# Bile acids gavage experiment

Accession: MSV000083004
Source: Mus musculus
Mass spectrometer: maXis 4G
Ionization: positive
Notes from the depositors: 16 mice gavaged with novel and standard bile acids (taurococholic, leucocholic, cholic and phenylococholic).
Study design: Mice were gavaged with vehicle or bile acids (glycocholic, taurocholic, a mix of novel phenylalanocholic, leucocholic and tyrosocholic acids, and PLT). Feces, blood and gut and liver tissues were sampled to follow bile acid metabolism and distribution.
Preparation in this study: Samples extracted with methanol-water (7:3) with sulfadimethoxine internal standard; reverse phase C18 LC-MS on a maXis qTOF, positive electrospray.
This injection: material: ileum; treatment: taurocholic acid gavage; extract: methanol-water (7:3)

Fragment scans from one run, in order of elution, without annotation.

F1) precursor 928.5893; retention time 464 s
(106.0531,9)
(155.0114,8)
(173.0209,5)
(191.1283,3)
(260.0532,7)
(263.2334,3)
(267.2768,3)
(341.3022,100)
(342.3044,25)
(354.2961,8)
(421.2706,41)
(422.2701,8)
(508.3052,19)
(509.3046,10)
(526.3136,43)
(527.3154,10)
(548.2942,17)
(549.3054,5)

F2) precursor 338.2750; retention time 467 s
(79.0584,16)
(81.0744,37)
(91.0587,35)
(93.0753,35)
(95.0537,7)
(95.0901,100)
(97.1059,18)
(105.0758,39)
(107.0900,34)
(109.1047,38)
(119.0869,14)
(121.1052,23)
(123.0820,10)
(133.1037,16)
(135.1172,15)
(136.1173,7)
(137.1038,8)
(159.1272,6)

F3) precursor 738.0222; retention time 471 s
(149.1346,15)
(184.0729,19)
(245.2271,40)
(263.2341,91)
(264.2399,31)
(313.0932,17)
(335.1642,18)
(337.2727,33)
(377.2642,71)
(378.2684,94)
(379.2704,100)
(380.2740,66)
(381.2740,16)
(383.7415,18)
(409.1956,25)
(411.2028,79)
(412.2069,21)
(413.1995,34)

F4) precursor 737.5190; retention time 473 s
(184.0756,16)
(245.2256,8)
(263.2368,26)
(264.2374,5)
(313.0847,3)
(337.2733,6)
(338.2766,4)
(377.2640,51)
(378.2678,100)
(379.2704,69)
(380.2727,21)
(381.2740,3)
(383.2359,6)
(409.1951,6)
(411.2018,14)
(412.2024,5)
(413.2012,5)
(414.2010,3)

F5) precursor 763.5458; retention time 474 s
(113.0028,44)
(169.0269,100)
(170.0323,4)
(184.0756,86)
(185.0785,15)
(187.0380,23)
(263.2354,5)
(297.2752,5)
(313.2704,4)
(335.1631,5)
(337.2736,9)
(355.2644,4)
(377.2559,5)
(408.2125,4)
(408.2524,4)
(409.2721,16)
(410.2750,5)
(411.1957,5)

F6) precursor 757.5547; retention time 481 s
(184.0736,27)
(377.2637,100)
(378.2686,24)
(379.2685,2)
(401.2642,41)
(402.2678,8)
(403.2786,71)
(404.2832,16)
(405.2869,2)

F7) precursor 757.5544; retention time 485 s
(184.0739,44)
(377.2635,57)
(378.2678,11)
(403.2790,100)
(404.2835,34)
(405.2838,5)
(431.2481,2)

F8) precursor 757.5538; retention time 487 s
(184.0752,51)
(185.0745,3)
(377.2646,46)
(378.2671,12)
(379.2697,3)
(403.2798,100)
(404.2833,20)
(405.2831,4)
(431.2493,2)

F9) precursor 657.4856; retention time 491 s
(91.0596,46)
(93.0745,60)
(95.0896,66)
(105.0732,55)
(109.1032,52)
(119.0903,57)
(121.1038,71)
(131.0875,96)
(133.1046,100)
(135.1196,54)
(145.1036,84)
(147.1188,81)
(159.1184,90)
(173.1344,64)
(187.1124,46)
(187.1480,72)
(201.1651,46)
(329.2474,73)

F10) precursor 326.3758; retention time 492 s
(91.0598,7)
(93.0755,4)
(105.0743,8)
(107.0903,3)
(117.0736,3)
(119.0881,6)
(129.0739,3)
(131.0886,9)
(133.1033,5)
(145.1026,6)
(157.1042,3)
(159.1170,2)
(161.1337,4)
(171.1186,3)
(184.2073,10)
(186.2220,74)
(187.2257,11)
(326.3764,100)

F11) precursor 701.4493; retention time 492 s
(184.0744,100)
(185.0791,4)
(373.2093,68)
(374.2107,14)
(375.2183,2)

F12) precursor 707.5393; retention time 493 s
(184.0744,14)
(185.0759,2)
(353.2651,17)
(354.2673,4)
(373.2119,3)
(374.2126,3)
(376.2831,2)
(377.2639,100)
(378.2682,19)
(379.2772,5)

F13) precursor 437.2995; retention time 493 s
(81.0776,6)
(85.0694,4)
(95.0927,5)
(98.9891,9)
(104.0574,5)
(113.0043,100)
(148.1173,4)
(151.0777,4)
(155.0145,11)
(163.1530,4)
(169.0277,17)
(170.0320,5)
(175.1488,6)
(183.0442,6)
(203.1402,4)
(209.0870,3)
(313.2701,7)
(351.2095,4)

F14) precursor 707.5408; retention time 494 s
(184.0743,28)
(185.0759,3)
(353.2642,80)
(354.2691,13)
(373.2093,5)
(374.2136,7)
(377.2639,100)
(378.2675,23)
(379.2788,62)
(380.2841,9)

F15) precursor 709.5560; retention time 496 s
(351.2290,2)
(353.2646,100)
(354.2678,21)
(355.2719,2)
(377.2644,4)
(379.2800,82)
(380.2840,19)
(381.2868,3)

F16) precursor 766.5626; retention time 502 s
(98.1158,4)
(113.0022,10)
(146.9825,5)
(169.0273,39)
(170.0289,4)
(184.0746,100)
(185.0797,8)
(187.0351,9)
(191.1313,5)
(265.2501,4)
(297.2640,5)
(355.2524,8)
(356.2612,5)
(379.2844,8)
(410.2685,46)
(411.2682,15)
(412.2651,9)
(413.2619,4)

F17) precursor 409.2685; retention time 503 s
(107.0938,6)
(113.0026,100)
(114.0067,5)
(117.0772,5)
(129.0921,5)
(133.0350,5)
(135.1243,6)
(147.1173,7)
(169.0274,37)
(181.0830,6)
(185.1362,12)
(189.0909,5)
(189.1696,6)
(199.1501,5)
(237.1637,6)
(293.1421,6)
(297.2577,11)
(315.2666,5)

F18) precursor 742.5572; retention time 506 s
(184.0749,92)
(263.1349,10)
(264.1428,11)
(265.2523,8)
(306.2802,11)
(379.2792,37)
(380.2850,85)
(381.2844,100)
(382.2873,84)
(383.1977,8)
(383.2879,8)
(385.2682,28)
(386.1815,9)
(386.2655,11)
(387.1847,9)
(389.3041,12)
(413.2223,10)
(461.3845,7)

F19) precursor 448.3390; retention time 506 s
(91.0576,6)
(98.9877,2)
(113.0021,3)
(119.0511,15)
(123.0472,27)
(136.0785,100)
(137.0831,7)
(147.0466,12)
(165.0562,57)
(166.0605,4)
(182.0828,25)
(183.0838,2)

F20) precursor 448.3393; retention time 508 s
(91.0640,3)
(95.0531,3)
(113.0044,2)
(119.0518,7)
(123.0470,9)
(135.1196,3)
(136.0783,100)
(137.0800,6)
(147.0465,8)
(165.0559,36)
(166.0602,6)
(169.0314,3)
(182.0832,28)

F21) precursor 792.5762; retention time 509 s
(113.0003,4)
(169.0289,11)
(184.0728,52)
(185.0794,7)
(187.0352,5)
(313.2748,5)
(339.2879,17)
(379.2801,15)
(431.2629,5)
(435.2809,4)
(435.3041,4)
(436.2838,100)
(437.1906,7)
(437.2881,23)
(438.2019,5)
(438.2912,9)
(439.2968,7)
(605.5496,10)

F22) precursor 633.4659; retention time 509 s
(86.1031,4)
(109.1015,3)
(130.0533,3)
(133.1044,6)
(187.1086,3)
(237.1046,4)
(238.9389,4)
(277.0457,4)
(277.0994,5)
(279.0878,4)
(280.2419,3)
(312.1437,4)
(364.0726,3)
(379.2798,3)
(449.3260,4)
(497.2513,3)
(631.4607,4)
(633.4653,100)

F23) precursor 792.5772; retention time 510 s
(146.9839,8)
(169.0292,8)
(184.0748,100)
(185.0758,10)
(186.0801,7)
(187.0341,5)
(223.1599,5)
(313.2732,6)
(339.2844,22)
(375.2220,7)
(433.2632,7)
(436.2780,37)
(437.1916,7)
(437.2850,7)
(439.2267,4)
(439.3002,14)
(605.5450,14)
(608.5114,6)

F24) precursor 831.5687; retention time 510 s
(103.0784,6)
(123.0448,5)
(133.0875,6)
(146.9794,7)
(150.0587,7)
(169.0270,6)
(177.1158,9)
(184.0753,57)
(185.0795,6)
(341.3078,7)
(380.2816,5)
(417.2902,5)
(475.2766,100)
(476.2804,20)
(477.3086,13)
(479.2390,8)
(770.5089,5)
(774.5689,6)

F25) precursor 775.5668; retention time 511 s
(184.0748,9)
(379.2775,10)
(419.2746,100)
(420.2789,32)
(421.2802,5)

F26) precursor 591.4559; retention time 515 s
(98.9874,2)
(104.1115,7)
(123.0427,2)
(153.0544,2)
(157.1222,2)
(163.1009,2)
(183.1733,2)
(184.0754,16)
(193.0820,2)
(203.1784,2)
(204.1896,2)
(293.2073,37)
(294.2068,10)
(315.1651,2)
(321.2361,25)
(322.2457,4)
(507.1219,2)
(591.4584,100)

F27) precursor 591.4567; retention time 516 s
(98.9888,2)
(104.1129,4)
(137.1367,2)
(161.0779,2)
(165.0893,2)
(184.0740,19)
(185.0730,2)
(197.0806,2)
(208.0627,2)
(250.1035,2)
(293.2055,31)
(294.2144,5)
(309.3257,2)
(321.2406,27)
(322.2378,5)
(453.2459,2)
(589.4500,2)
(591.4586,100)

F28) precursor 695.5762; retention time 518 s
(101.0700,3)
(133.0888,3)
(184.0745,6)
(199.0963,2)
(203.0417,2)
(221.0916,3)
(337.2709,4)
(339.2394,3)
(339.2846,89)
(340.2904,22)
(377.1506,2)
(377.2656,7)
(379.1673,2)
(379.1950,3)
(379.2801,100)
(380.2820,17)
(381.2902,5)
(651.3900,3)

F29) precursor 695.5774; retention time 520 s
(89.0616,4)
(95.0541,4)
(184.0749,8)
(191.1311,5)
(235.0967,5)
(235.1292,7)
(337.2762,11)
(338.2761,4)
(339.1442,5)
(339.2852,85)
(340.2444,6)
(340.2905,20)
(341.1476,4)
(377.2607,5)
(378.2993,7)
(379.2807,100)
(380.2832,34)
(693.4599,4)

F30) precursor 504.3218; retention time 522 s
(151.0064,6)
(153.0919,6)
(188.0667,6)
(206.0931,8)
(263.0467,17)
(281.1285,6)
(319.1048,22)
(320.1113,16)
(375.1696,100)
(376.1766,21)
(377.1779,7)
(431.2272,9)
(447.2627,6)
(487.2574,7)

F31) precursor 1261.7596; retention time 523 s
(184.0764,4)
(186.0767,6)
(204.0871,12)
(205.0889,2)
(366.0620,3)
(366.1383,100)
(367.1443,25)
(368.1421,4)
(572.5228,4)
(573.5113,2)

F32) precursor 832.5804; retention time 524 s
(86.1023,15)
(146.9847,95)
(184.0740,74)
(474.2922,17)
(475.2834,26)
(627.5303,11)
(649.5146,83)
(650.5157,35)
(650.5880,27)
(651.5248,29)
(652.5336,13)
(773.5069,66)
(774.5137,29)
(774.5659,43)
(775.5189,42)
(776.5305,12)
(776.5892,11)
(832.5761,100)

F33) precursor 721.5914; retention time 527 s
(184.0738,16)
(363.2856,5)
(364.2936,2)
(365.3012,100)
(366.3052,16)
(367.3065,2)
(377.2414,26)
(378.2466,8)
(379.2803,45)
(380.2846,12)
(381.2812,2)
(542.4839,2)

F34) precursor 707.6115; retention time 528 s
(184.0746,8)
(185.0773,2)
(363.2823,3)
(365.3006,100)
(366.3065,20)
(367.3097,2)
(377.2409,26)
(378.2480,3)

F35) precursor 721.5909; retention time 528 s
(146.9830,3)
(177.1173,2)
(184.0745,42)
(217.1403,2)
(363.2843,14)
(365.3014,100)
(366.3048,24)
(367.3066,4)
(369.1521,2)
(377.2426,31)
(378.2518,7)
(379.2800,49)
(380.2827,9)
(381.2983,2)
(542.4927,7)
(666.4829,3)

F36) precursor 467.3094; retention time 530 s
(97.0718,7)
(98.9897,100)
(107.0709,6)
(113.0038,19)
(116.9977,8)
(121.1035,9)
(127.0189,18)
(155.0130,66)
(169.0272,22)
(183.0441,85)
(184.0455,9)
(202.0640,7)
(224.0633,7)
(237.1039,7)
(337.2468,7)
(339.1762,8)
(341.3020,43)
(342.3079,32)

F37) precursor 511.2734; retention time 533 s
(123.1259,6)
(124.9401,16)
(170.9547,7)
(170.9814,100)
(227.0032,25)
(228.0076,11)
(256.2629,8)
(274.2735,6)
(280.2629,7)
(283.2621,15)
(298.2581,6)
(453.2359,7)
(465.1927,6)
(465.2315,62)
(466.2377,18)
(483.2506,9)
(509.2821,30)
(511.2756,82)

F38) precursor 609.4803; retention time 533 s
(86.1015,3)
(104.1095,5)
(184.0750,19)
(185.0778,3)
(327.2258,100)
(328.2290,19)
(329.2291,4)

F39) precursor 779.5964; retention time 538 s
(146.9831,2)
(184.0745,54)
(185.0781,5)
(341.3043,4)
(381.2968,16)
(382.3031,4)
(421.2903,100)
(422.2942,23)
(423.2980,2)
(423.3306,2)
(480.2770,2)

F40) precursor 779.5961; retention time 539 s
(126.0263,2)
(146.9845,5)
(148.0032,2)
(184.0737,100)
(192.1350,2)
(247.1648,2)
(341.3066,3)
(353.2358,3)
(381.2945,17)
(382.2971,6)
(421.2910,96)
(422.2938,21)
(423.2972,7)
(480.2702,2)

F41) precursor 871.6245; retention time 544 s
(89.0642,8)
(133.0845,7)
(145.0883,4)
(147.0967,4)
(165.1250,4)
(184.0740,12)
(191.1291,6)
(203.1265,4)
(219.1557,5)
(236.1534,4)
(322.1880,4)
(323.2126,7)
(447.3039,100)
(448.3099,18)
(489.2733,6)
(511.2729,8)
(515.2868,4)
(804.5450,4)

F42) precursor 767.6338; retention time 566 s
(103.0765,3)
(146.9848,14)
(147.1019,4)
(179.0697,4)
(184.0738,46)
(185.0803,4)
(367.3171,84)
(368.3209,15)
(369.3214,5)
(423.3070,100)
(424.3108,33)
(425.1739,3)
(627.5468,5)
(705.4858,8)
(706.4875,5)
(709.5029,4)
(764.5519,5)
(765.5607,4)

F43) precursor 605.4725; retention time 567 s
(91.8844,2)
(181.0910,3)
(193.0822,2)
(306.0813,2)
(307.2236,57)
(308.2274,12)
(309.1149,7)
(309.2263,3)
(310.1277,2)
(321.1242,3)
(321.2410,25)
(322.2503,4)
(418.2323,3)
(473.4077,3)
(543.4434,2)
(603.4445,2)
(603.4930,2)
(605.4713,100)

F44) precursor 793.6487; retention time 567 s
(133.0925,3)
(184.0732,19)
(185.0854,3)
(209.0746,2)
(339.3003,2)
(367.3162,16)
(368.3208,6)
(449.3220,100)
(450.3253,22)
(451.3252,2)
(605.5338,2)
(651.4002,2)

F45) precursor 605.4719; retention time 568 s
(137.0667,2)
(182.0844,2)
(209.0814,2)
(277.1366,3)
(287.0720,2)
(307.2242,47)
(308.2206,8)
(309.1213,8)
(311.2961,2)
(321.1743,1)
(321.2392,23)
(322.1313,2)
(322.2463,4)
(389.3543,2)
(481.2579,1)
(603.4310,2)
(603.5226,1)
(605.4733,100)

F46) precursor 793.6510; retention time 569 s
(86.1016,8)
(101.0662,6)
(146.9850,7)
(177.1153,10)
(182.0882,6)
(184.0366,7)
(184.0754,67)
(191.1277,7)
(217.1843,6)
(278.1553,7)
(355.2610,7)
(367.3162,16)
(373.2170,7)
(449.2823,8)
(449.3210,100)
(450.3221,15)
(451.3228,13)
(481.2747,8)

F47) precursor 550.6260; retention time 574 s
(122.1097,7)
(142.9367,10)
(156.9660,8)
(159.1198,12)
(173.1347,10)
(175.1440,6)
(184.1323,7)
(193.1065,8)
(196.1038,6)
(225.1618,8)
(251.1239,8)
(298.3385,8)
(449.2361,9)
(450.2455,8)
(461.3555,6)
(481.2488,13)
(482.2579,7)
(550.6250,100)

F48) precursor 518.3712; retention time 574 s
(147.1257,5)
(160.0402,5)
(181.0840,5)
(239.1816,4)
(249.0661,11)
(305.1307,57)
(306.1309,15)
(307.1283,7)
(361.0981,5)
(361.1896,100)
(362.1871,17)
(363.1984,15)
(381.2300,5)
(417.2612,24)
(418.2582,11)
(436.2888,5)
(473.3222,11)
(474.2907,5)

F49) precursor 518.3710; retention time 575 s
(135.0045,8)
(149.0274,5)
(190.9293,5)
(192.0784,5)
(195.0905,4)
(236.0683,4)
(249.0731,4)
(265.1017,5)
(305.1324,42)
(306.1340,11)
(319.2279,5)
(361.1364,5)
(361.1904,100)
(362.1416,4)
(362.1904,25)
(417.2465,23)
(418.2615,14)
(473.3130,12)

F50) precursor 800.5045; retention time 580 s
(148.0056,25)
(177.1131,15)
(184.0750,100)
(185.0783,11)
(197.0775,8)
(205.1484,9)
(305.1426,10)
(339.1337,12)
(339.1724,10)
(341.1571,15)
(347.1839,9)
(462.2606,8)
(484.2527,14)
(491.2737,7)
(502.2583,14)
(518.2468,8)
(521.2770,8)
(755.4901,8)

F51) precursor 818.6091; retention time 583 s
(133.0891,7)
(158.9680,8)
(184.0737,55)
(185.0778,12)
(191.1262,7)
(195.1005,7)
(205.1474,6)
(207.9958,5)
(209.1139,5)
(237.1135,10)
(357.1483,6)
(360.3210,6)
(443.2307,5)
(481.2805,100)
(482.2871,26)
(483.2913,10)
(573.4668,5)
(759.5322,7)

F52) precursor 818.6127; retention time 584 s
(86.1013,8)
(101.0998,5)
(125.0040,6)
(133.0928,18)
(135.0050,7)
(147.1075,6)
(175.1250,7)
(184.0749,100)
(191.1289,8)
(201.0791,6)
(227.1220,7)
(253.1053,7)
(295.1530,6)
(307.2160,6)
(454.2308,6)
(480.2784,8)
(481.2867,25)
(482.2920,12)

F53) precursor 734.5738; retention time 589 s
(184.0745,68)
(252.2688,6)
(264.2676,24)
(265.2520,13)
(272.2542,10)
(282.2779,64)
(283.2829,15)
(300.2869,23)
(301.2881,8)
(314.2654,6)
(518.4868,6)
(536.4993,20)
(537.5053,8)
(554.5115,100)
(555.5126,45)
(556.5158,7)
(572.5243,35)
(573.5275,14)

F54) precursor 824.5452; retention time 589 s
(165.0850,4)
(179.0647,3)
(184.0715,24)
(199.0939,6)
(237.1117,4)
(293.0893,3)
(304.1750,5)
(365.1162,4)
(377.2778,4)
(461.2695,4)
(503.3057,5)
(542.2591,4)
(753.2411,4)
(756.5554,100)
(757.5608,58)
(758.5526,13)
(759.5836,4)
(822.4899,8)

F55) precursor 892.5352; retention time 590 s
(135.0040,6)
(145.1206,8)
(177.1171,6)
(193.0315,6)
(237.1112,6)
(291.2395,6)
(291.8569,7)
(337.1655,6)
(351.1555,6)
(357.0236,7)
(383.2366,7)
(434.3477,7)
(505.2326,14)
(506.2353,6)
(756.5610,100)
(757.5511,28)
(758.5778,17)
(823.4936,6)

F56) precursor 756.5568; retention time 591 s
(146.9822,3)
(184.0749,21)
(185.0795,1)
(187.9994,1)
(193.0862,1)
(199.0925,1)
(325.2105,1)
(351.1747,1)
(355.2635,1)
(381.1807,1)
(481.2577,1)
(483.2698,1)
(551.4741,1)
(551.5142,1)
(594.5076,1)
(697.4778,1)
(698.4733,2)
(756.5591,100)

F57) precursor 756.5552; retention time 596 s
(133.0903,3)
(146.9835,14)
(158.9693,3)
(164.9218,4)
(175.0360,3)
(181.0880,3)
(184.0738,67)
(307.1131,3)
(344.9201,3)
(353.1873,3)
(427.2998,3)
(441.2177,3)
(482.2497,4)
(483.2819,4)
(551.5084,3)
(573.4753,4)
(697.4699,5)
(756.5590,100)

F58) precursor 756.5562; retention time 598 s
(133.0909,5)
(146.9802,15)
(184.0748,97)
(227.1268,5)
(232.9130,7)
(237.1059,5)
(265.1081,5)
(323.1426,5)
(325.2177,5)
(353.1880,4)
(393.1881,4)
(441.2412,5)
(481.2595,5)
(551.5040,8)
(573.4833,9)
(574.4811,5)
(697.4771,8)
(756.5584,100)

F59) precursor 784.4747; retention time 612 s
(142.9377,13)
(146.9842,20)
(164.9229,31)
(184.0745,100)
(185.0771,14)
(199.0967,8)
(232.9088,51)
(300.8920,9)
(325.1635,10)
(325.2104,18)
(435.2419,13)
(436.2525,8)
(511.2737,9)
(715.4865,33)
(716.4940,16)
(717.4913,11)
(723.4788,9)
(782.5920,9)

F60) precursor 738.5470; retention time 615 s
(121.1036,6)
(123.0791,5)
(126.0258,5)
(135.0042,7)
(151.0742,6)
(164.9247,8)
(179.1016,9)
(184.0748,45)
(221.1138,6)
(226.9457,7)
(231.0337,7)
(237.1105,13)
(292.1534,6)
(295.1429,8)
(391.2359,6)
(407.2429,8)
(481.2827,9)
(738.5478,100)

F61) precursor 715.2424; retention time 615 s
(119.0875,8)
(123.0533,7)
(159.1429,7)
(164.9217,82)
(232.9062,100)
(234.9090,18)
(252.2647,15)
(255.1215,6)
(264.2644,36)
(265.2688,8)
(282.2829,8)
(300.8916,8)
(325.2139,11)
(511.2718,8)
(518.5019,13)
(536.5029,9)
(537.4997,9)
(713.6351,8)

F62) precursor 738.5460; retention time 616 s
(108.0585,2)
(123.0480,3)
(155.1003,3)
(161.0238,3)
(162.0469,3)
(164.9205,4)
(180.1068,2)
(184.0754,16)
(185.0797,4)
(197.1108,3)
(222.8837,4)
(279.1239,4)
(329.1992,3)
(345.2756,3)
(353.1544,2)
(464.2978,3)
(483.2861,3)
(738.5500,100)

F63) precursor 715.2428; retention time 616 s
(137.0611,11)
(142.9398,17)
(163.0744,8)
(164.9217,100)
(181.0854,14)
(184.0779,10)
(223.0968,9)
(232.9079,90)
(252.2678,15)
(264.2693,75)
(265.1153,7)
(282.2783,9)
(300.8935,21)
(369.3465,8)
(506.5021,9)
(518.4889,21)
(519.4933,11)
(536.5030,9)

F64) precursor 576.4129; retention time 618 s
(135.0078,9)
(137.0955,6)
(137.1170,4)
(142.9411,30)
(147.1222,5)
(163.0766,4)
(164.9218,100)
(199.0663,4)
(237.1068,4)
(306.9569,4)
(307.1113,6)
(363.1657,11)
(417.2971,4)
(419.2340,8)
(511.2744,5)
(573.4220,5)
(573.4788,5)
(574.4826,5)

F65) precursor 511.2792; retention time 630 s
(123.0485,7)
(142.9409,100)
(144.9372,12)
(162.0621,6)
(175.0312,9)
(184.8891,5)
(187.0353,5)
(195.0659,5)
(201.1690,5)
(223.0988,7)
(237.1121,5)
(253.1408,7)
(256.2586,9)
(279.1664,7)
(283.2653,12)
(303.2446,5)
(337.1990,5)
(511.2733,5)

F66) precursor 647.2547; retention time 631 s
(141.0904,5)
(142.9396,26)
(164.9225,100)
(166.9104,6)
(193.1214,5)
(232.9080,69)
(233.9106,6)
(260.9454,5)
(275.1684,5)
(281.1328,6)
(321.0995,5)
(381.2438,5)
(410.1144,5)
(461.3968,5)
(511.2753,12)
(577.3858,6)
(584.5515,6)
(647.2540,5)

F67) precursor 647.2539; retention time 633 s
(142.9439,21)
(144.9305,4)
(164.9227,100)
(232.9116,23)
(233.9041,4)
(251.0878,5)
(251.1245,4)
(294.1386,3)
(344.1180,4)
(359.1615,3)
(417.3321,4)
(511.2680,5)
(533.4108,3)
(582.4653,4)
(582.5135,6)
(606.4241,3)
(613.5353,3)
(645.5334,4)

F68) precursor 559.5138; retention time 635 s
(90.9804,4)
(101.0624,4)
(135.0005,6)
(151.0824,6)
(176.0676,11)
(177.0637,5)
(179.1078,4)
(226.9595,5)
(264.2719,7)
(282.2765,4)
(287.0803,4)
(291.1290,4)
(307.1539,4)
(317.1983,5)
(321.1687,5)
(329.2094,4)
(485.3495,4)
(559.5147,100)

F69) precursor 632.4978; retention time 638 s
(96.0245,6)
(115.1144,4)
(123.0445,11)
(137.0603,4)
(164.9230,4)
(165.0600,4)
(187.1390,5)
(209.0805,4)
(226.9465,7)
(229.0484,6)
(229.1167,4)
(257.1281,5)
(261.1616,4)
(307.1523,4)
(311.1523,4)
(557.4851,4)
(629.5100,4)
(632.4976,100)

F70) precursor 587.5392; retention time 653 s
(134.0902,7)
(134.9846,6)
(135.0049,20)
(226.9525,11)
(235.0964,7)
(245.1015,7)
(249.1421,7)
(252.2681,15)
(264.2669,100)
(265.2682,10)
(282.2719,7)
(282.2899,8)
(315.0023,7)
(421.2171,7)
(451.2056,8)
(584.4660,7)
(585.4863,7)
(587.5414,30)

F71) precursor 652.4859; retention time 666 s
(123.0387,6)
(137.1346,6)
(202.9895,6)
(221.1142,9)
(226.9472,7)
(235.1260,6)
(249.0966,7)
(253.1437,6)
(281.1298,6)
(312.9774,7)
(323.1432,11)
(329.1608,6)
(449.3054,6)
(450.2158,6)
(584.4941,100)
(585.5162,27)
(586.4945,9)
(649.4444,6)

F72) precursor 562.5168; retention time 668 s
(162.0468,3)
(176.0648,6)
(177.0932,4)
(192.0769,4)
(251.1235,4)
(252.2645,16)
(253.2648,4)
(261.1442,5)
(264.2665,100)
(265.2757,10)
(266.1390,4)
(275.2050,4)
(282.2735,13)
(283.2668,6)
(307.1367,5)
(482.2836,4)
(559.5198,16)
(560.5223,12)

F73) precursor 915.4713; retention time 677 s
(158.9646,22)
(162.0516,5)
(181.0970,9)
(210.1191,5)
(226.9501,100)
(227.9491,5)
(244.9689,7)
(253.1358,7)
(270.9803,13)
(294.9327,17)
(309.1646,8)
(321.1833,6)
(339.1308,5)
(343.1172,5)
(364.2067,7)
(549.2292,6)
(781.5853,5)

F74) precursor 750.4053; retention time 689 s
(78.9865,4)
(99.0849,3)
(123.0428,4)
(198.0793,4)
(211.0936,4)
(226.9457,9)
(229.0014,4)
(270.9785,4)
(271.1181,4)
(281.1359,4)
(337.1614,9)
(365.1950,5)
(481.2683,9)
(709.3837,100)
(710.3887,34)
(711.3784,59)
(712.3882,14)
(748.5810,4)
